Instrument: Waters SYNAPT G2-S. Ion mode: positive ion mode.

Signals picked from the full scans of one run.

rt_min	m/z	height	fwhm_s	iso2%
9.60	443.218	7.7e2	17	-
9.60	319.260	7.5e2	17	-
9.60	152.022	7.1e2	81	-
9.60	162.113	5.4e2	33	-
9.60	135.003	4.1e2	56	-
9.60	533.219	3.6e2	73	-
9.60	332.735	3.2e2	61	-
9.60	168.113	2.9e2	56	-
9.65	371.254	2.6e3	20	-
9.65	383.275	2.2e3	20	-
9.65	427.301	2.1e3	15	-
9.65	705.128	1.9e3	28	60
9.65	360.243	1.1e3	137	-
9.65	261.109	1.0e3	140	-
9.65	300.789	7.2e2	45	-
9.65	399.248	6.1e2	20	-
9.65	160.097	5.7e2	73	-
9.65	229.155	5.1e2	89	-
9.65	577.243	4.6e2	40	-
9.65	352.803	4.3e2	65	-
9.65	333.276	3.9e2	20	-
9.65	515.354	3.8e2	20	-
9.65	284.332	3.6e2	43	-
9.65	240.003	3.6e2	40	-
9.65	320.863	3.2e2	92	-
9.65	205.133	2.7e2	35	-
9.73	337.234	3.1e3	16	-
9.73	256.263	2.5e3	20	-
9.73	282.279	2.3e3	20	-
9.73	184.889	2.2e3	48	-
9.73	200.863	1.7e3	80	-
9.73	329.224	1.5e3	20	-
9.73	684.200	1.4e3	28	47
9.73	216.836	1.4e3	73	-
9.73	413.286	1.1e3	12	-
9.73	185.115	8.3e2	249	-
9.73	236.167	8.0e2	104	-
9.73	232.811	6.3e2	56	-
9.73	215.089	5.7e2	112	-
9.73	425.286	4.9e2	32	-
